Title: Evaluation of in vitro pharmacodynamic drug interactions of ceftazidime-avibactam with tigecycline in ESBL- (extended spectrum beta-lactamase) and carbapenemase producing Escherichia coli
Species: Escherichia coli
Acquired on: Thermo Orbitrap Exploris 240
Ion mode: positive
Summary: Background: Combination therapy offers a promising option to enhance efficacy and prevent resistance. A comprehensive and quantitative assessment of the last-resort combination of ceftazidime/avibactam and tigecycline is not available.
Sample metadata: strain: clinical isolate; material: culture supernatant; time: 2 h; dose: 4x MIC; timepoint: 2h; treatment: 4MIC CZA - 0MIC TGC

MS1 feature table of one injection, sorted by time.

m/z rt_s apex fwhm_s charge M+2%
150.058 102 3.3e6 122 - -
201.123 102 3.1e6 5 - -
338.207 102 3.0e6 4 - -
618.313 102 3.0e6 3 - -
183.113 102 3.0e6 4 - -
340.186 102 2.9e6 4 - -
290.113 102 2.8e6 3 - -
370.197 102 2.7e6 4 - -
570.349 102 2.4e6 4 - -
699.464 102 2.3e6 5 - -
137.107 102 2.2e6 6 - -
244.137 102 2.2e6 4 - -
782.501 102 2.1e6 4 - -
326.171 102 2.1e6 4 - -
330.202 102 2.0e6 4 - -
365.170 102 1.9e6 4 - -
242.150 102 1.9e6 3 - -
378.148 102 1.9e6 4 - -
60.044 102 1.8e6 7 - -
372.213 102 1.8e6 4 - -
208.097 102 1.8e6 4 - -
305.149 102 1.7e6 4 - -
364.184 102 1.7e6 4 - -
602.285 102 1.5e6 3 - -
377.171 102 1.5e6 4 - -
215.118 102 1.5e6 4 - -
371.229 102 1.4e6 5 - -
167.081 102 1.4e6 4 - -
287.160 102 1.4e6 5 - -
596.365 102 1.4e6 3 - -
570.313 102 1.3e6 4 - -
408.213 102 1.3e6 5 - -
380.158 102 1.3e6 4 - -
231.113 102 1.3e6 6 - -
346.176 102 1.3e6 4 - -
200.111 102 1.2e6 8 - -
311.139 102 1.2e6 3 - -
233.095 102 1.2e6 4 - -
337.176 102 1.2e6 5 - -
331.186 102 1.1e6 4 - -
228.418 102 9.3e5 4 - -
478.254 102 9.1e5 5 - -
399.224 102 8.8e5 3 - -
157.097 102 8.5e5 5 - -
254.150 102 8.4e5 5 - -
182.081 102 8.1e5 10 - -
365.207 102 7.5e5 4 - -
308.160 102 7.4e5 5 - -
325.176 102 7.1e5 3 - -
314.171 102 7.0e5 6 - -
256.166 102 6.9e5 6 - -
385.244 102 6.9e5 6 - -
468.282 102 6.7e5 4 - -
441.270 102 6.4e5 4 - -
84.043 102 6.4e5 6 - -
129.102 102 6.1e5 4 - -
418.198 102 5.7e5 6 - -
195.149 102 5.6e5 6 - -
384.213 102 5.5e5 4 - -
209.128 102 5.4e5 15 - -
317.149 102 5.3e5 5 - -
212.092 102 5.2e5 4 - -
620.365 102 4.3e6 4 1 -
443.323 102 2.8e6 5 - -
229.118 102 2.6e6 12 - -
683.433 102 2.6e6 5 - -
600.396 102 2.5e6 5 1 -
572.365 102 2.3e6 6 1 -
685.449 102 2.1e6 4 - -
126.055 102 2.1e6 6 - -
669.418 102 2.0e6 5 1 -
552.375 102 1.8e6 6 - -
455.323 102 1.7e6 5 - -
657.418 102 1.1e6 4 - -
618.351 102 1.0e6 4 - -
337.223 102 1.0e6 7 - -
249.160 102 9.7e5 4 - -
235.108 102 9.1e5 4 - -
150.091 102 7.8e5 5 - -
187.108 102 7.7e5 6 - -
185.092 103 5.5e6 5 1 -
489.274 103 4.2e6 4 1 -
276.134 103 1.5e6 4 - -
482.297 103 1.5e6 6 - -
452.277 103 7.6e5 5 - -
227.103 104 4.1e6 6 1 -
209.092 104 2.9e6 6 - -
195.113 104 1.3e6 45 - -
245.177 104 1.1e6 24 - -
169.133 104 1.0e6 6 - -
650.375 104 8.9e5 7 1 -
303.155 104 8.5e5 5 - -
406.197 105 4.7e6 7 1 -
382.140 105 3.7e6 6 1 -
782.537 105 2.2e6 19 1 -
364.129 105 1.3e6 5 - -
655.438 105 1.1e6 14 1 -
247.193 105 9.2e5 15 - -
626.318 105 6.7e5 5 - -
683.469 105 6.5e5 6 - -
226.118 105 6.3e5 5 - -
271.144 105 5.6e5 4 - -
768.522 106 2.6e6 14 1 -
784.553 106 1.9e6 9 1 -
881.606 106 1.5e6 7 1 -
245.194 106 1.2e6 22 - -
263.150 106 6.4e5 6 - -
351.155 107 7.9e5 5 - -
129.066 107 7.3e5 7 - -
156.113 107 6.1e5 6 - -
176.092 108 6.2e5 6 - -
175.108 108 5.5e5 10 - -
560.401 109 1.2e6 14 1 -
192.102 109 1.1e6 8 - -
158.081 109 5.6e5 13 - -
268.129 109 5.3e5 22 - -
360.159 110 5.1e6 10 1 4
272.160 110 2.8e6 14 1 -
227.081 110 2.1e6 5 1 -
604.336 110 1.9e6 9 1 -
516.339 110 7.3e5 11 - -
483.260 110 6.9e5 6 - -
247.190 110 5.6e5 21 - -
179.118 111 1.2e6 6 - -
167.118 111 1.1e6 10 - -
429.234 111 5.5e5 23 - -
489.274 112 1.4e6 6 - -
122.073 112 1.3e6 5 - -
218.102 112 1.2e6 12 - -
602.285 112 9.8e5 8 1 -
137.107 113 2.1e6 6 - -
101.107 113 2.0e6 6 - -
149.107 113 1.6e6 7 - -
510.328 113 1.6e6 58 1 -
378.148 113 6.7e5 7 - -
125.107 113 6.2e5 6 - -
541.407 113 6.2e5 6 - -
423.260 113 5.2e5 31 - -
473.275 114 2.4e6 13 1 -
323.139 114 1.7e6 7 1 -
643.438 114 1.3e6 15 - -
479.263 114 1.2e6 15 1 -
400.255 114 1.1e6 7 - -
212.103 114 9.8e5 6 - -
756.522 114 9.4e5 15 1 -
667.401 114 6.3e5 9 1 -
352.132 114 5.4e5 8 - -
463.289 115 2.3e6 16 1 -
90.055 115 1.9e6 187 - -
195.076 115 1.4e6 6 - -
691.449 115 1.0e6 7 1 -
320.124 115 5.0e6 8 1 -
105.070 115 4.8e6 5 1 -
122.096 115 4.2e6 5 - -
302.113 115 2.1e6 7 - -
459.260 115 1.4e6 24 - -
341.190 115 8.1e5 12 - -
564.302 115 7.1e5 7 1 -
140.053 116 6.2e5 5 - -
558.349 116 5.8e5 13 - -
245.149 117 5.2e6 13 1 -
227.102 117 4.3e6 7 1 -
487.312 117 1.4e6 10 1 -
374.228 117 9.6e5 49 1 -
378.238 117 8.8e5 9 - -
434.239 117 6.4e5 8 - -
519.244 117 6.2e5 13 - -
340.186 118 4.3e6 18 - -
507.242 118 1.0e6 8 - -
251.141 118 9.9e5 14 - -
582.312 118 9.2e5 8 1 -
175.086 118 7.9e5 6 - -
492.290 118 7.7e5 20 - -
201.160 118 7.5e5 7 - -
503.216 118 5.7e5 18 - -
584.365 119 4.1e6 8 1 -
199.144 119 2.8e6 64 - -
471.245 119 2.3e6 38 1 -
344.246 119 9.8e5 4 - -
590.329 119 9.7e5 12 1 23
120.081 120 2.0e6 17 - -
360.213 120 1.7e6 100 - -
251.142 120 9.1e5 18 - -
305.170 120 8.2e5 18 - -
681.417 120 8.1e5 8 1 -
324.203 120 5.4e5 7 - -
371.207 121 7.1e5 13 - -
87.100 121 6.9e5 25 - -
226.119 121 6.4e5 7 - -
113.107 121 5.5e5 8 - -
440.181 122 1.4e6 11 1 -
251.157 122 8.4e5 11 - -
216.142 122 7.6e5 30 - -
231.162 122 7.2e5 10 - -
339.166 123 9.0e5 20 - -
97.076 123 8.1e5 4 - -
365.207 123 6.5e5 19 - -
390.177 123 5.5e5 7 - -
659.469 124 4.4e6 13 1 8
323.139 124 1.6e6 7 1 -
298.176 124 1.3e6 10 - -
314.171 124 9.2e5 15 - -
231.177 124 6.4e5 10 - -
679.437 124 6.2e5 10 1 -
344.230 124 6.0e5 7 - -
344.169 124 5.3e5 14 - -
594.397 125 5.7e6 12 1 8
588.432 125 4.7e6 11 1 7
574.417 125 4.2e6 10 1 -
366.236 125 4.0e6 9 1 -
344.265 125 2.4e6 7 - -
165.102 125 1.8e6 8 - -
719.469 125 1.1e6 8 1 -
273.127 125 1.0e6 8 - -
346.143 125 7.6e5 18 - -
228.419 125 7.3e5 21 - -
76.389 125 6.9e5 5 - -
443.250 125 6.9e5 32 - -
344.341 125 6.4e5 10 - -
606.387 125 5.5e5 18 - -
675.464 125 5.3e5 14 - -
671.469 126 4.1e6 13 1 10
345.251 126 3.1e6 9 - -
709.482 126 3.1e6 7 1 -
293.113 126 2.8e6 7 1 -
86.095 126 2.7e6 13 - -
326.243 126 1.1e6 9 - -
725.456 126 7.2e5 6 - -
76.039 126 6.9e5 44 - -
132.102 127 6.1e6 32 - -
382.210 127 2.7e6 10 1 -
622.416 127 9.7e5 16 1 -
87.100 127 7.6e5 6 - -
86.064 127 6.7e5 9 - -
247.111 127 6.6e5 15 - -
342.223 128 1.1e6 20 - -
144.065 128 5.6e5 41 - -
185.165 129 4.0e6 12 1 -
170.081 129 1.0e6 9 - -
352.132 129 5.6e5 12 - -
707.467 130 1.6e6 8 1 -
342.227 130 1.5e6 11 - -
380.194 130 1.1e6 12 - -
212.103 130 1.0e6 8 - -
269.186 130 8.6e5 7 - -
346.233 130 5.3e5 34 - -
392.181 130 3.7e6 11 1 -
342.225 130 2.3e6 11 - -
245.177 130 8.9e5 10 - -
233.174 130 7.5e5 19 - -
369.213 130 7.2e5 18 - -
211.144 131 2.8e6 30 - -
277.122 131 1.2e6 12 - -
231.158 131 5.5e5 14 - -
343.236 132 2.7e6 10 - -
364.220 132 1.6e6 12 - -
183.149 132 1.6e6 12 - -
102.102 132 1.3e6 6 - -
123.091 132 9.2e5 12 - -
705.451 132 8.3e5 7 1 -
461.242 132 7.3e5 19 - -
337.195 132 7.1e5 36 - -
347.160 132 6.7e5 10 - -
85.560 132 6.5e5 9 - -
70.064 133 2.8e6 14 - -
470.297 133 1.1e6 47 1 -
307.111 133 5.1e5 6 - -
669.453 134 3.3e6 12 1 -
280.167 134 8.1e5 9 - -
303.170 134 6.4e5 6 - -
342.324 134 5.1e5 10 - -
289.154 135 4.3e6 9 1 -
70.065 135 3.7e6 87 - -
657.454 135 3.5e6 25 1 -
408.249 135 2.3e6 10 1 -
592.381 135 1.6e6 9 1 -
231.162 135 1.3e6 11 - -
570.385 135 1.3e6 9 1 -
215.102 135 1.1e6 13 - -
557.333 135 6.7e5 3 - -
647.375 135 6.6e5 6 - -
120.081 136 4.3e6 12 1 -
120.065 136 1.9e6 241 - -
306.144 136 1.5e6 13 1 -
271.165 136 1.3e6 10 - -
219.080 136 9.6e5 8 - -
302.207 136 6.3e5 45 - -
514.323 137 2.1e6 24 1 -
135.091 137 1.3e6 6 - -
482.297 137 1.3e6 11 1 -
231.178 137 9.9e5 6 - -
312.192 137 8.4e5 16 - -
780.521 137 7.2e5 10 1 -
253.154 137 5.8e5 6 - -
289.139 138 1.2e6 6 - -
410.171 138 1.0e6 9 1 -
768.521 138 1.0e6 9 1 -
136.062 138 7.8e5 7 - -
300.155 140 2.1e6 10 1 -
130.050 140 1.8e6 101 - -
251.142 140 1.2e6 22 - -
362.210 140 6.9e5 7 - -
259.129 140 6.7e5 9 - -
203.139 140 6.0e5 29 - -
231.162 141 1.3e6 22 - -
377.145 141 9.1e5 7 - -
233.149 141 5.5e5 31 - -
337.223 142 9.8e5 22 1 -
374.171 142 6.4e5 11 - -
505.229 142 6.2e5 23 - -
331.150 142 5.1e5 12 - -
139.050 142 3.2e6 8 - -
449.273 142 1.1e6 12 - -
677.434 142 8.7e5 11 1 -
74.096 142 8.1e5 11 - -
303.191 142 7.8e5 11 - -
87.099 142 7.2e5 7 - -
754.506 143 2.0e6 11 1 -
245.177 143 2.0e6 9 - -
378.238 143 8.9e5 15 - -
465.247 143 6.1e5 9 - -
194.165 143 5.3e5 7 - -
505.301 144 6.0e6 12 1 5
277.118 144 2.9e6 12 1 -
553.228 144 8.3e5 6 1 -
356.265 144 6.7e5 11 - -
229.161 144 5.6e5 32 - -
355.176 144 5.4e5 7 - -
245.173 145 1.1e6 7 - -
268.104 145 9.6e5 7 - -
209.128 145 9.3e5 17 - -
521.296 145 7.7e5 12 - -
231.178 145 6.9e5 11 - -
70.065 146 3.9e6 71 - -
306.108 146 1.9e6 6 - -
245.196 146 1.5e6 21 - -
288.097 146 1.4e6 6 1 -
561.404 146 5.8e5 23 - -
328.090 146 5.2e5 5 - -
99.092 147 6.9e6 8 1 -
572.401 147 3.4e6 11 1 -
246.183 147 3.3e6 21 - -
199.180 147 2.2e6 19 - -
132.065 147 2.1e6 176 - -
550.286 147 2.0e6 5 1 -
305.149 147 1.7e6 7 - -
525.375 147 1.0e6 5 1 -
604.333 147 8.3e5 8 - -
376.223 148 2.9e6 10 1 -
657.396 148 1.8e6 18 1 -
360.193 148 1.7e6 15 - -
489.364 148 1.2e6 10 1 -
537.375 148 1.1e6 6 1 -
61.297 148 1.0e6 20 - -
228.418 148 7.3e5 13 - -
659.433 148 5.8e5 30 - -
358.208 149 1.3e6 7 1 -
323.139 149 1.0e6 6 - -
426.307 149 6.1e5 7 - -
397.244 149 5.3e5 15 - -
245.178 150 3.7e6 15 - -
245.192 150 3.2e6 18 - -
245.238 150 1.1e6 13 - -
445.302 150 8.7e5 14 - -
245.179 151 2.9e6 5 - -
118.086 151 2.4e6 22 - -
560.401 151 2.0e6 20 - -
435.257 151 8.6e5 9 - -
245.133 151 8.5e5 22 - -
576.396 151 7.1e5 14 - -
562.380 151 6.5e5 19 - -
118.122 152 1.8e6 7 - -
392.193 152 1.8e6 6 1 -
544.333 152 1.1e6 15 - -
566.365 152 1.1e6 32 - -
89.042 152 7.7e5 6 - -
245.199 152 7.7e5 21 - -
558.385 153 1.7e6 15 1 -
251.158 153 1.4e6 17 - -
574.417 153 1.4e6 12 1 -
580.382 153 8.9e5 10 1 -
590.354 153 6.9e5 15 1 -
268.129 154 3.5e6 9 1 -
227.139 154 3.0e6 17 1 -
657.455 154 2.1e6 13 1 -
461.273 154 1.9e6 13 1 -
477.247 154 9.9e5 12 1 -
641.422 154 8.1e5 19 - -
851.558 154 5.4e5 9 1 -
251.141 154 1.5e6 37 - -
137.046 155 5.3e6 4 1 -
251.157 155 1.8e6 31 - -
741.494 155 8.8e5 13 - -
120.081 156 1.4e6 7 - -
366.179 156 1.0e6 19 - -
258.144 156 7.6e5 16 - -
87.100 156 7.4e5 5 - -
498.328 156 6.5e5 16 - -
468.245 157 1.0e6 13 - -
94.065 157 8.4e5 10 - -
